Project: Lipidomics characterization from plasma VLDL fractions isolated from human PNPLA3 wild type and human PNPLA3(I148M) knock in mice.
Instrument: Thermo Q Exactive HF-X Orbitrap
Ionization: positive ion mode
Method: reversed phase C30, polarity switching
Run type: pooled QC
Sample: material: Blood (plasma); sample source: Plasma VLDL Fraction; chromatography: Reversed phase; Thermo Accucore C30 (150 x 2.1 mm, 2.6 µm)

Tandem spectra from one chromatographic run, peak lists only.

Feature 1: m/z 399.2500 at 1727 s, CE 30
55.086 100
159.084 81
161.827 80
166.142 86
211.259 77
237.138 77

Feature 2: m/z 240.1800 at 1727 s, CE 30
67.054 65
89.047 64
89.060 100
89.986 65
91.049 64
115.843 61
161.861 88

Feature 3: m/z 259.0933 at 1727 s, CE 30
60.611 36
75.330 36
100.195 38
102.414 37
122.360 38
140.162 44
173.134 45
214.304 95
214.316 100
259.094 46

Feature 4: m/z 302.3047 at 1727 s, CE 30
50.897 3
206.198 3
214.087 19
261.109 7
271.084 3
302.304 100

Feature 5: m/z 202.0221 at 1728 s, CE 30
64.084 19
66.094 17
69.032 20
82.983 21
122.883 19
137.081 17
147.937 21
167.106 30
171.026 19
179.006 100

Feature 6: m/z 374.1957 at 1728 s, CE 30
50.449 28
53.876 24
64.920 28
73.524 30
74.462 27
87.515 24
101.599 25
108.233 25
120.639 29
120.917 27
214.304 60
214.316 100
234.585 25
302.552 37

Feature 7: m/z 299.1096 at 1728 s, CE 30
51.934 34
76.899 31
105.887 35
153.827 32
171.974 32
198.925 34
214.252 81
214.265 100
299.111 34

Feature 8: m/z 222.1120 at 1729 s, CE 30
66.040 29
117.014 24
119.049 54
178.122 64
191.928 27
213.251 95
213.264 68
222.112 100

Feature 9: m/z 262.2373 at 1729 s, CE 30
61.972 23
90.977 57
158.028 24
188.027 28
214.216 25
220.782 25
262.237 100

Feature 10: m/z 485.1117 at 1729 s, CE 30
141.129 91
201.992 73
204.848 83
297.043 77
426.917 100
436.195 86

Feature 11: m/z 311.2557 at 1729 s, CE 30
68.804 30
72.821 23
97.099 24
138.340 27
145.464 25
209.591 32
210.520 25
214.313 100
238.323 35
270.278 25

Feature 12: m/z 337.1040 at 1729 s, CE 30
57.026 10
213.036 10
237.769 13
279.325 12
297.318 12
337.104 100

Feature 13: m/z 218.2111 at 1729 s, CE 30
91.022 9
106.123 13
158.156 9
161.080 11
181.192 10
218.211 100

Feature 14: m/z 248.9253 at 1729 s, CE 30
60.891 32
202.893 100
213.167 99
213.180 86
225.909 86

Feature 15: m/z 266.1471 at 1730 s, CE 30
97.862 35
161.846 46
188.176 45
197.779 36
221.126 100
266.147 44

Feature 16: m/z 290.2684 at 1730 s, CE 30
121.081 7
122.081 9
161.859 8
212.127 57
212.137 13
214.785 6
229.061 7
242.247 30
290.268 100

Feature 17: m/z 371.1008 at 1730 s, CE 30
50.957 46
52.052 45
55.891 41
66.090 50
73.047 77
89.060 100
91.058 84
102.106 49
102.110 46
175.824 45
224.961 44
285.009 99

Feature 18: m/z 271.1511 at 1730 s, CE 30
77.995 18
168.967 19
211.094 18
234.109 17
245.886 16
271.151 100

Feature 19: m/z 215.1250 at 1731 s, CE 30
93.026 8
121.876 8
173.046 7
215.125 100

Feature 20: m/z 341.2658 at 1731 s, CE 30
76.983 20
83.920 22
94.980 22
123.085 20
210.073 20
309.693 23
341.265 100

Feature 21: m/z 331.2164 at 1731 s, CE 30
126.975 7
155.928 8
268.729 9
292.051 7
296.339 8
331.216 100

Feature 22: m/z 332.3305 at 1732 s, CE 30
53.032 10
56.951 10
78.108 9
91.055 10
149.059 100
203.223 9
213.147 12
213.157 67
237.213 9
328.068 10
332.331 41

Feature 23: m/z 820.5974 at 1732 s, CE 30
67.047 18
89.060 71
212.249 35
212.261 100
228.983 16
234.071 16

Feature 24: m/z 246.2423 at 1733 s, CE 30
96.023 5
161.870 5
161.879 6
168.908 5
246.242 100

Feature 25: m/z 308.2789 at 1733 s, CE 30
62.915 15
160.171 16
180.791 14
190.208 16
211.047 68
211.060 100
218.876 16
225.764 14
301.060 17

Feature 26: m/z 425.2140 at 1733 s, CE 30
52.051 82
89.060 80
90.933 83
107.866 70
195.908 70
197.764 76
229.133 83
264.858 100
296.243 75
416.778 82

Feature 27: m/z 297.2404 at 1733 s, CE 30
60.897 88
88.965 90
140.871 97
189.085 100
219.217 89
291.700 85

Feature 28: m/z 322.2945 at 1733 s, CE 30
69.082 47
89.060 100
151.096 63
157.985 51
191.014 42
237.174 40
258.871 46
282.722 39
293.324 41

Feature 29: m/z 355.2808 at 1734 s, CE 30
50.897 10
76.037 12
78.088 11
86.980 11
91.058 21
167.030 10
211.889 14
211.899 100
285.010 11
355.280 68

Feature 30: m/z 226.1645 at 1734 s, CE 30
59.074 34
84.960 43
89.899 31
114.957 40
115.964 42
117.980 62
143.997 100
161.969 74
162.007 62
164.989 32

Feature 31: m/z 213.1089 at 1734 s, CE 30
51.916 57
88.076 47
213.111 100

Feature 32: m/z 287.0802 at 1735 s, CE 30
56.909 14
100.029 13
161.801 15
177.067 84
197.007 17
213.011 100
213.023 16
242.767 15
246.254 16
258.012 13
271.731 16
273.125 15
287.079 15

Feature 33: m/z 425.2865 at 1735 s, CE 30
69.038 9
82.939 8
89.060 9
176.978 10
188.782 7
219.207 8
245.881 8
260.157 8
375.309 9
425.286 100

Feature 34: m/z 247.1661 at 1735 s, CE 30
50.933 7
65.007 7
93.893 7
113.067 7
124.087 100
214.075 10
214.088 32

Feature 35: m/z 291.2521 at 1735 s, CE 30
52.906 63
57.070 64
89.060 100
112.887 84
117.067 76

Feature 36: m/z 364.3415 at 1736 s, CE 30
59.979 61
66.978 59
89.060 100
102.971 61
140.140 63
272.178 61
357.270 66

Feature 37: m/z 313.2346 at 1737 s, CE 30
54.020 32
57.027 27
58.989 29
73.963 32
91.055 71
107.092 29
116.084 28
200.874 28
220.226 29
313.234 100

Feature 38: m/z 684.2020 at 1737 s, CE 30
61.985 64
111.935 55
118.016 54
164.150 57
166.063 57
258.278 57
359.028 100
406.450 65
567.741 62
578.568 59
617.927 66
650.047 61
662.109 66
676.436 66

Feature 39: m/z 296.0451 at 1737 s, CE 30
133.913 13
141.991 12
203.765 13
212.235 24
212.246 100
212.262 13

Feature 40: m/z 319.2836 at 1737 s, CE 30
89.060 100
102.919 44
139.863 43
166.142 44
251.000 43

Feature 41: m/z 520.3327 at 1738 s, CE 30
118.878 23
133.086 39
150.922 26
213.763 50
213.776 100
334.687 25
420.763 25

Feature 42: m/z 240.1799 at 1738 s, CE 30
89.060 100
90.064 68
91.083 60
105.885 60

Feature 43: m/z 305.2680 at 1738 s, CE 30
89.060 100
94.077 39
119.027 40
185.030 55
263.093 48
302.717 40

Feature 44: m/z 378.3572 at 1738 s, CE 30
94.859 85
165.882 88
185.094 100
189.217 89
325.115 81

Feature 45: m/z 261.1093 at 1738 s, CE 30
52.014 3
62.982 4
65.086 4
83.900 4
130.062 3
213.799 20
261.109 100

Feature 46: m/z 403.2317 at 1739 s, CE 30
64.083 26
73.267 24
81.867 22
95.529 25
113.763 33
114.667 23
179.545 22
214.309 100
214.321 58
225.506 25
263.587 27
302.559 54

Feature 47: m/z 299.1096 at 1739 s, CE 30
55.988 23
94.068 21
109.865 24
135.834 21
175.010 26
214.252 53
214.265 100
284.342 24
299.109 34

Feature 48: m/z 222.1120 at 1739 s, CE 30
55.974 9
58.066 13
105.845 13
106.928 11
124.143 10
210.864 42
210.876 100
222.112 40

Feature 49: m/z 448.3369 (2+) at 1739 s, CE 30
79.477 21
86.380 21
89.060 26
100.190 23
119.464 21
149.788 31
210.864 25
214.313 100
271.802 21
302.555 47
331.013 22
365.610 26
601.707 22
699.364 26

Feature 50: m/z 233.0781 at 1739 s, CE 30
59.560 11
66.332 13
84.419 13
85.088 10
85.140 11
89.463 13
98.801 11
112.331 11
161.783 11
165.155 10
177.326 11
211.326 27
211.338 100
233.079 53

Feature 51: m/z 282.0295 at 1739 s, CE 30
72.886 29
83.964 29
117.030 26
213.252 100
213.264 69
255.275 26

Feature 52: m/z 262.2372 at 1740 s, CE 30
64.083 33
90.977 43
102.030 21
146.964 23
214.216 36
238.988 25
251.750 23
262.237 100

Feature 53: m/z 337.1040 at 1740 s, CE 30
128.067 11
144.174 12
211.042 9
237.026 9
252.222 11
319.000 9
337.104 100

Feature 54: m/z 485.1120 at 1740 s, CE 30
89.060 100
176.955 59
242.734 68
258.112 65
422.342 68

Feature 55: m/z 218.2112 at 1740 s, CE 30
119.070 9
119.837 10
184.092 8
218.211 100

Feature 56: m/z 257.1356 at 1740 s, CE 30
100.075 58
114.090 64
130.863 65
197.078 66
257.136 100
